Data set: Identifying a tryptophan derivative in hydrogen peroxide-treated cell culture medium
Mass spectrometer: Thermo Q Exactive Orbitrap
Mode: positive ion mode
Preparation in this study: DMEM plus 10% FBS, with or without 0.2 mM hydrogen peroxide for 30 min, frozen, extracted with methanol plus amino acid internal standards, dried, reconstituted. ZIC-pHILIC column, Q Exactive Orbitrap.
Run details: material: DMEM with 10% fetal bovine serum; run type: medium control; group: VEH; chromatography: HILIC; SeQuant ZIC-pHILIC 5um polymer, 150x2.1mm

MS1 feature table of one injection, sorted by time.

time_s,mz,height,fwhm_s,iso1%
153,362.180,3.5e5,367,-
153,566.550,2.1e5,15,55
153,637.304,2.1e5,14,34
153,813.618,1.9e5,24,-
153,769.557,1.4e5,30,-
153,792.629,1.3e5,25,35
153,702.542,1.3e5,28,-
153,362.297,1.2e5,19,-
153,814.686,1.2e5,33,-
153,660.555,1.2e5,14,54
153,728.559,8.9e4,24,-
153,800.651,8.1e4,15,-
153,534.253,8.1e4,57,-
153,822.634,7.7e4,17,-
153,584.524,7.2e4,7,-
153,400.243,7.0e4,179,-
153,785.651,6.6e4,19,-
153,568.456,6.2e4,11,-
153,599.502,3.8e4,7,-
155,663.452,2.1e5,15,40
155,815.635,1.4e5,22,57
155,776.231,1.3e5,12,56
155,441.787,1.2e5,13,-
155,540.425,1.1e5,13,-
155,290.188,8.1e4,19,-
155,850.249,7.1e4,8,-
155,644.560,6.9e4,12,-
155,383.216,6.2e4,49,-
155,487.296,6.0e4,13,-
155,726.540,5.7e4,14,-
155,536.503,4.7e4,7,-
155,519.404,3.7e4,6,-
156,628.194,2.0e5,13,55
156,532.354,1.1e5,8,-
156,730.573,1.0e5,30,-
156,540.461,9.9e4,14,-
156,606.467,8.5e4,7,-
156,68.800,5.0e4,9,-
158,774.599,3.3e5,24,61
158,756.553,3.0e5,23,48
158,768.553,2.8e5,23,-
158,750.542,2.6e5,22,47
158,832.583,2.5e5,19,59
158,732.589,2.0e5,23,44
158,820.619,2.0e5,20,49
158,437.409,1.9e5,16,-
158,818.604,1.9e5,20,54
158,738.572,1.9e5,16,-
158,702.212,1.8e5,14,55
158,520.368,1.7e5,14,39
158,371.184,1.5e5,16,-
158,766.537,1.3e5,22,49
158,740.589,1.3e5,26,-
158,780.588,1.2e5,14,-
158,638.336,1.1e5,15,-
158,388.203,1.1e5,13,-
158,294.860,1.1e5,17,70
158,800.614,1.0e5,19,-
158,796.582,1.0e5,19,56
158,758.604,9.5e4,26,-
158,350.206,9.3e4,14,-
158,451.388,8.8e4,13,-
158,436.341,8.6e4,7,-
158,694.565,8.3e4,13,-
158,731.577,8.1e4,14,-
158,704.557,7.9e4,14,-
158,804.551,7.7e4,13,-
158,740.557,7.7e4,17,-
158,429.372,6.9e4,14,-
158,434.779,6.5e4,12,-
158,351.242,6.4e4,14,-
158,740.522,6.3e4,20,-
158,355.382,5.4e4,7,-
158,798.598,5.3e4,10,-
158,724.601,4.9e4,14,-
158,846.656,4.8e4,7,-
160,724.527,3.4e5,22,45
160,710.551,3.2e5,21,38
160,716.558,3.2e5,23,61
160,718.538,3.0e5,23,47
160,384.771,3.0e5,18,49
160,772.585,3.0e5,21,49
160,742.573,2.5e5,21,47
160,554.175,2.5e5,14,37
160,814.632,2.3e5,22,-
160,480.156,2.3e5,13,-
160,794.626,2.2e5,21,44
160,820.641,2.2e5,21,51
160,744.554,2.1e5,24,41
160,813.683,2.1e5,32,-
160,506.253,2.1e5,16,33
160,738.580,2.0e5,21,61
160,752.559,1.9e5,23,52
160,565.314,1.9e5,16,-
160,750.617,1.7e5,26,56
160,720.552,1.7e5,23,52
160,440.408,1.6e5,16,-
160,692.559,1.6e5,24,-
160,690.542,1.6e5,23,38
160,477.296,1.5e5,23,-
160,371.100,1.4e5,16,-
160,463.129,1.3e5,14,-
160,409.378,1.2e5,14,-
160,748.526,1.1e5,22,59
160,94.920,1.1e5,9,-
160,83.050,1.1e5,23,-
160,489.226,1.1e5,14,-
160,811.666,1.1e5,30,63
160,419.314,1.0e5,36,-
160,283.160,9.3e4,16,-
160,184.073,9.2e4,24,-
160,780.633,8.8e4,9,-
160,402.336,8.6e4,18,-
160,387.309,7.9e4,13,-
160,679.509,7.8e4,18,-
160,393.297,7.5e4,11,-
160,444.404,7.3e4,17,-
160,340.356,7.0e4,18,-
160,794.568,6.9e4,18,-
160,442.288,6.7e4,11,-
160,260.687,6.7e4,9,-
160,420.331,6.6e4,7,-
160,357.214,6.5e4,13,-
160,778.537,6.4e4,11,-
160,816.588,5.3e4,12,-
160,729.561,5.1e4,14,-
162,449.264,2.4e5,21,40
162,754.537,1.6e5,16,51
162,371.442,1.2e5,8,-
162,680.512,1.1e5,15,-
162,424.362,9.0e4,13,-
162,468.440,7.6e4,13,-
162,198.185,7.2e4,13,-
162,792.611,6.9e4,18,-
162,728.522,6.9e4,11,-
162,764.559,6.9e4,15,-
162,702.506,5.9e4,11,-
162,452.393,5.8e4,8,-
162,716.521,5.6e4,16,-
162,424.749,5.4e4,16,-
164,244.190,3.2e5,20,-
164,389.111,3.0e5,18,-
164,256.850,2.8e5,21,42
164,387.278,2.6e5,16,29
164,504.336,2.5e5,18,33
164,397.378,2.1e5,16,-
164,737.572,1.7e5,24,-
164,399.250,1.2e5,16,-
164,722.590,8.0e4,13,-
164,556.441,7.8e4,11,-
164,352.356,7.5e4,11,-
164,739.576,7.3e4,9,-
164,446.316,6.8e4,13,-
164,358.309,5.7e4,9,-
166,405.289,3.4e5,18,32
166,294.206,3.2e5,24,-
166,101.060,3.1e5,23,-
166,336.325,2.9e5,20,-
166,340.284,2.3e5,16,-
166,297.082,2.2e5,16,-
166,436.398,2.2e5,21,-
166,320.257,2.1e5,19,-
166,396.310,2.0e5,19,-
166,558.420,1.9e5,16,-
166,298.310,1.9e5,19,-
166,678.506,1.9e5,25,-
166,332.118,1.7e5,16,-
166,209.153,1.7e5,29,-
166,355.367,1.5e5,24,-
166,449.148,1.4e5,18,-
166,406.137,1.3e5,18,-
166,327.271,1.3e5,18,-
166,379.283,1.1e5,13,-
166,296.294,1.1e5,14,-
166,346.273,9.7e4,11,-
166,550.232,9.4e4,13,-
166,336.310,9.2e4,18,-
166,350.325,9.0e4,16,-
166,420.310,8.9e4,9,-
166,417.356,8.8e4,17,-
166,368.152,8.5e4,25,-
166,468.388,8.3e4,18,-
166,438.378,8.1e4,7,-
166,815.692,7.4e4,44,-
166,360.346,6.8e4,11,-
166,375.242,5.9e4,13,-
167,322.200,3.2e5,15,-
167,299.257,3.0e5,16,-
167,369.346,2.6e5,19,-
167,271.226,2.4e5,14,-
167,314.304,2.4e5,19,-
167,701.558,2.4e5,26,43
167,448.216,1.8e5,278,-
167,401.340,1.7e5,24,-
167,616.462,1.5e5,18,-
167,349.226,1.0e5,13,-
167,191.143,1.0e5,21,-
167,314.268,9.3e4,20,-
167,384.252,8.9e4,18,-
167,315.173,8.6e4,9,-
167,404.336,7.9e4,13,-
167,342.299,7.6e4,12,-
167,482.404,7.6e4,11,-
167,396.331,7.6e4,11,-
167,352.263,7.2e4,13,-
167,466.227,6.8e4,22,-
167,528.409,6.7e4,11,-
167,478.300,6.6e4,16,-
167,394.352,6.3e4,13,-
167,693.561,6.2e4,21,-
169,273.224,2.7e5,17,-
169,277.179,2.6e5,19,-
169,298.273,2.5e5,19,-
169,416.227,2.5e5,14,-
169,326.211,2.3e5,17,-
169,286.237,2.2e5,17,-
169,295.190,2.0e5,17,-
169,129.055,2.0e5,20,-
169,297.242,2.0e5,17,-
169,327.007,1.8e5,15,-
169,316.284,1.6e5,19,-
169,330.263,1.6e5,13,-
169,359.163,1.4e5,13,-
169,380.336,1.3e5,16,-
169,294.278,1.2e5,16,-
169,161.096,1.1e5,13,-
169,174.086,1.1e5,19,-
169,318.190,1.0e5,19,-
169,276.216,9.0e4,12,-
169,281.247,8.7e4,12,-
169,386.195,8.3e4,12,-
169,253.215,8.2e4,13,-
169,512.414,7.3e4,11,-
169,273.148,7.3e4,15,-
169,322.273,7.0e4,12,-
169,363.183,6.0e4,194,-
169,357.169,6.0e4,11,-
171,500.378,3.5e5,15,22
171,256.263,3.3e5,20,21
171,305.174,2.7e5,15,-
171,328.247,2.6e5,17,-
171,295.226,2.6e5,19,-
171,221.117,2.2e5,22,-
171,239.127,2.2e5,16,-
171,429.206,2.0e5,13,-
171,391.341,1.9e5,21,-
171,329.004,1.9e5,15,-
171,431.205,1.8e5,15,-
171,404.061,1.7e5,9,-
171,147.065,1.7e5,15,-
171,277.215,1.5e5,17,-
171,288.252,1.5e5,19,-
171,369.169,1.4e5,17,-
171,387.040,1.2e5,11,-
171,262.143,1.2e5,13,-
171,313.236,1.2e5,18,-
171,312.231,1.2e5,17,-
171,286.273,1.2e5,15,-
171,98.888,1.1e5,13,-
171,296.258,1.0e5,15,-
171,304.262,1.0e5,16,-
171,314.195,1.0e5,7,-
171,309.169,9.6e4,12,-
171,200.117,9.6e4,16,-
171,308.279,9.5e4,15,-
171,394.146,9.4e4,18,-
171,675.542,9.4e4,26,-
171,322.077,9.3e4,12,-
171,292.262,9.0e4,12,-
171,134.096,8.8e4,12,-
171,321.169,8.5e4,9,-
171,241.179,8.3e4,35,-
171,203.106,8.1e4,16,-
171,246.152,8.1e4,8,-
171,165.054,7.5e4,10,-
171,250.159,7.2e4,7,-
171,121.029,7.2e4,10,-
171,295.209,6.2e4,12,-
171,293.174,6.1e4,10,-
171,707.587,6.0e4,26,-
171,304.247,5.9e4,17,-
171,374.195,5.7e4,10,-
173,413.175,2.6e5,15,35
173,302.231,1.8e5,13,-
173,237.112,1.4e5,17,-
173,294.242,1.3e5,15,-
173,507.183,1.3e5,15,-
173,195.065,1.2e5,10,-
173,326.195,1.2e5,12,-
173,244.186,1.2e5,16,-
173,111.044,1.2e5,26,-
173,409.161,1.2e5,13,-
173,307.153,1.2e5,13,-
173,315.252,1.1e5,13,-
173,345.232,1.0e5,12,-
173,399.227,1.0e5,17,-
173,307.281,8.3e4,17,-
173,209.189,7.8e4,11,-
173,311.163,7.5e4,15,-
173,277.127,7.4e4,52,-
173,299.061,6.6e4,11,-
174,277.711,2.8e5,20,34
174,210.134,2.3e5,10,-
174,380.191,1.8e5,15,-
174,246.097,1.7e5,15,-
174,233.193,1.7e5,13,-
174,272.127,1.4e5,11,-
174,236.112,1.4e5,10,-
174,281.101,1.1e5,15,-
174,249.112,1.0e5,19,-
174,93.070,9.2e4,19,-
174,413.322,7.9e4,10,-
174,344.206,7.5e4,6,-
176,258.206,3.3e5,13,-
176,328.211,2.2e5,11,-
176,269.210,1.9e5,15,-
176,119.049,1.7e5,18,-
176,404.057,1.6e5,11,-
176,291.158,1.6e5,13,-
176,278.247,1.5e5,15,-
176,330.115,1.5e5,15,-
176,235.132,1.3e5,21,-
176,485.357,1.2e5,13,-
176,270.184,1.2e5,15,-
176,328.153,1.0e5,13,-
176,456.316,1.0e5,9,-
176,228.232,9.7e4,26,-
176,314.247,9.4e4,16,-
176,253.179,9.3e4,15,-
176,370.258,9.1e4,9,-
176,267.195,9.0e4,15,-
176,255.122,8.4e4,13,-
176,178.112,8.1e4,21,-
176,265.179,7.9e4,8,-
176,283.132,7.5e4,8,-
176,787.667,7.0e4,48,-
176,249.148,6.7e4,9,-
176,364.190,6.0e4,23,-
176,309.205,5.9e4,6,-
176,312.252,5.6e4,8,-
176,235.169,5.5e4,11,-
176,283.190,5.5e4,15,-
177,358.979,3.5e5,26,-
177,91.055,2.7e5,16,-
177,213.091,2.0e5,15,-
177,194.140,2.0e5,9,-
177,218.066,1.9e5,12,-
177,246.148,1.8e5,14,-
177,367.268,1.8e5,13,-
177,177.113,1.6e5,8,-
177,267.185,1.3e5,14,-
177,95.086,1.3e5,45,-
177,244.226,1.0e5,11,-
177,211.169,9.6e4,20,-
177,286.309,9.1e4,14,-
177,86.599,8.7e4,8,-
177,480.344,8.1e4,17,-
177,197.153,7.4e4,11,-
177,163.075,7.4e4,9,-
177,251.163,7.2e4,18,-
177,269.137,7.0e4,6,-
177,385.986,6.6e4,12,-
177,304.175,6.0e4,22,-
177,265.143,6.0e4,13,-
179,360.977,1.6e5,28,-
179,272.185,1.6e5,12,-
179,300.253,1.1e5,15,-
179,200.200,1.1e5,14,-
179,274.164,1.0e5,14,-
179,508.375,9.8e4,19,-
179,215.157,9.3e4,11,-
179,302.195,7.6e4,15,-
179,482.323,7.3e4,17,-
179,193.158,7.0e4,19,-
179,364.232,6.6e4,7,-
179,286.179,6.4e4,23,-
179,287.221,5.5e4,12,-
179,118.086,5.4e4,13,-
179,327.336,5.3e4,12,-
181,255.158,2.3e5,16,-
181,272.131,1.6e5,10,-
181,251.127,1.2e5,12,-
181,276.138,1.2e5,10,-
181,214.179,1.1e5,16,-
181,300.231,9.0e4,16,-
181,224.185,8.9e4,7,-
181,544.338,7.7e4,16,-
181,434.339,7.1e4,10,-
181,269.174,6.9e4,32,-
181,466.328,6.7e4,16,-
182,203.121,2.4e5,11,-
182,207.159,1.9e5,11,-
182,311.205,1.4e5,13,-
182,398.274,1.3e5,14,-
182,274.083,1.3e5,13,-
182,239.163,9.7e4,19,-
182,257.057,7.4e4,7,-
182,320.206,5.7e4,6,-
184,268.211,1.2e5,11,-
184,200.164,1.0e5,16,-
